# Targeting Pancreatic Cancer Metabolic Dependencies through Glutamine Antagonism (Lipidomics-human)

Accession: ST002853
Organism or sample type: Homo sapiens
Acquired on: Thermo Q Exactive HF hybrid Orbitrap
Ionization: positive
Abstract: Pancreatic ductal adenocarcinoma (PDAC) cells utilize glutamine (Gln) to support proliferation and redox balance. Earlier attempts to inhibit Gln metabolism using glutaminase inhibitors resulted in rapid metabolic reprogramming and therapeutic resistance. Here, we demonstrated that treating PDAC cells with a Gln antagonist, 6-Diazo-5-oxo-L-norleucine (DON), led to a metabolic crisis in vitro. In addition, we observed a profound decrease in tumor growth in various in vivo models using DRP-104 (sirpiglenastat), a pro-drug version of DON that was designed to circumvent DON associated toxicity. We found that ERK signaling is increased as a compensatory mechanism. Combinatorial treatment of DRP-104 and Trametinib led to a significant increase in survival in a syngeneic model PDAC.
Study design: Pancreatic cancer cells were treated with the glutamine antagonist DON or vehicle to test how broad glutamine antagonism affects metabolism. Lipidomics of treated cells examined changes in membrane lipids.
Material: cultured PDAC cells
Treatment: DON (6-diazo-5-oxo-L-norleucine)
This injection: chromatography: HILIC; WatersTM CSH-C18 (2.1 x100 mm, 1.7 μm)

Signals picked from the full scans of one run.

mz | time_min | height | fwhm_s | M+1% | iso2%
102.0916 | 7.59 | 6.3e4 | 5 | - | -
332.0961 | 7.59 | 5.1e4 | 15 | - | -
267.1080 | 7.59 | 3.5e4 | 10 | - | -
214.1801 | 7.59 | 3.1e4 | 7 | - | -
163.1329 | 7.59 | 3.0e4 | 62 | - | -
240.1076 | 7.59 | 2.8e4 | 24 | - | -
199.1806 | 7.59 | 2.7e4 | 14 | - | -
100.0398 | 7.59 | 2.4e4 | 13 | - | -
121.4902 | 7.61 | 1.2e5 | 5 | - | -
77.7512 | 7.61 | 9.8e4 | 6 | - | -
123.0406 | 7.61 | 9.2e4 | 10 | - | -
159.0276 | 7.61 | 7.7e4 | 15 | - | -
174.0139 | 7.61 | 6.3e4 | 12 | - | -
165.1136 | 7.61 | 4.9e4 | 10 | - | -
309.0415 | 7.61 | 4.6e4 | 14 | - | -
138.0430 | 7.61 | 4.6e4 | 20 | - | -
77.7174 | 7.61 | 4.3e4 | 17 | - | -
77.7625 | 7.61 | 4.3e4 | 20 | - | -
203.4863 | 7.61 | 4.0e4 | 14 | - | -
123.0555 | 7.61 | 3.8e4 | 21 | - | -
327.0074 | 7.61 | 2.9e4 | 18 | - | -
186.1126 | 7.61 | 2.9e4 | 11 | - | -
106.0867 | 7.61 | 2.7e4 | 28 | - | -
128.0709 | 7.61 | 2.6e4 | 52 | - | -
203.4343 | 7.61 | 2.6e4 | 15 | - | -
261.1208 | 7.61 | 2.5e4 | 15 | - | -
128.9538 | 7.63 | 6.6e4 | 12 | - | -
204.7629 | 7.63 | 3.3e4 | 11 | - | -
168.0901 | 7.63 | 2.5e4 | 12 | - | -
121.4477 | 7.65 | 1.4e5 | 15 | - | -
144.0656 | 7.65 | 6.9e4 | 14 | - | -
166.0976 | 7.65 | 6.7e4 | 77 | - | -
127.0616 | 7.65 | 3.3e4 | 25 | - | -
77.7294 | 7.67 | 1.1e5 | 6 | - | -
77.7524 | 7.67 | 1.0e5 | 6 | - | -
151.0966 | 7.67 | 5.8e4 | 25 | - | -
251.0678 | 7.67 | 5.0e4 | 12 | - | -
207.1306 | 7.67 | 3.3e4 | 14 | - | -
359.2397 | 7.67 | 3.1e4 | 17 | - | -
559.1499 | 7.67 | 2.9e4 | 9 | - | -
190.0903 | 7.67 | 2.9e4 | 15 | - | -
89.0603 | 7.67 | 2.9e4 | 101 | - | -
216.0581 | 7.67 | 2.6e4 | 10 | - | -
280.1497 | 7.69 | 1.9e5 | 23 | - | -
212.0405 | 7.69 | 1.1e5 | 10 | - | -
130.0865 | 7.69 | 8.3e4 | 15 | - | -
162.0762 | 7.69 | 8.2e4 | 15 | - | -
77.7637 | 7.69 | 8.1e4 | 5 | - | -
137.0755 | 7.69 | 4.2e4 | 14 | - | -
122.0967 | 7.69 | 2.9e4 | 30 | - | -
144.9513 | 7.69 | 2.6e4 | 10 | - | -
214.0990 | 7.72 | 7.6e4 | 57 | - | -
235.0497 | 7.72 | 2.8e4 | 20 | - | -
121.4465 | 7.74 | 1.4e5 | 6 | - | -
77.7513 | 7.74 | 1.1e5 | 4 | - | -
121.4899 | 7.74 | 1.0e5 | 5 | - | -
123.0407 | 7.74 | 6.2e4 | 9 | - | -
75.0561 | 7.74 | 5.6e4 | 22 | - | -
194.1025 | 7.74 | 3.0e4 | 15 | - | -
121.5020 | 7.74 | 2.9e4 | 36 | - | -
216.0586 | 7.74 | 2.7e4 | 6 | - | -
364.1510 | 7.76 | 7.4e4 | 18 | - | -
129.0660 | 7.76 | 4.8e4 | 26 | - | -
197.1648 | 7.76 | 4.1e4 | 36 | - | -
184.0640 | 7.76 | 2.9e4 | 13 | - | -
211.0690 | 7.76 | 2.7e4 | 15 | - | -
323.1249 | 7.76 | 2.7e4 | 6 | - | -
154.0840 | 7.78 | 1.9e5 | 15 | - | -
87.0940 | 7.78 | 1.9e5 | 9 | - | -
121.4709 | 7.78 | 1.2e5 | 8 | - | -
121.5145 | 7.78 | 7.5e4 | 13 | - | -
172.0605 | 7.78 | 7.2e4 | 11 | - | -
329.1418 | 7.78 | 6.6e4 | 12 | - | -
155.1543 | 7.78 | 5.5e4 | 25 | - | -
325.1095 | 7.78 | 4.8e4 | 14 | - | -
486.0653 | 7.78 | 4.4e4 | 17 | - | -
121.5028 | 7.78 | 3.6e4 | 47 | - | -
456.2035 | 7.78 | 3.3e4 | 15 | - | -
343.1728 | 7.78 | 3.3e4 | 16 | - | -
121.4817 | 7.78 | 3.1e4 | 13 | - | -
117.1026 | 7.78 | 2.8e4 | 18 | - | -
77.7751 | 7.78 | 2.6e4 | 14 | - | -
121.4488 | 7.80 | 1.8e5 | 13 | - | -
77.7527 | 7.80 | 1.5e5 | 8 | - | -
121.4932 | 7.80 | 1.4e5 | 7 | - | -
217.0817 | 7.80 | 1.3e5 | 16 | - | -
373.2035 | 7.80 | 1.2e5 | 14 | - | -
432.2372 | 7.80 | 1.1e5 | 14 | 33 | -
77.7644 | 7.80 | 9.9e4 | 7 | - | -
121.4274 | 7.80 | 6.8e4 | 5 | - | -
210.0795 | 7.80 | 5.8e4 | 19 | - | -
77.7074 | 7.80 | 4.7e4 | 9 | - | -
454.2192 | 7.80 | 4.5e4 | 13 | - | -
141.1234 | 7.80 | 3.4e4 | 17 | - | -
476.2012 | 7.80 | 3.2e4 | 19 | - | -
328.1595 | 7.80 | 2.8e4 | 14 | - | -
77.6954 | 7.80 | 2.6e4 | 55 | - | -
338.1550 | 7.80 | 2.5e4 | 19 | - | -
77.7862 | 7.80 | 2.4e4 | 9 | - | -
118.0633 | 7.82 | 2.2e5 | 10 | - | -
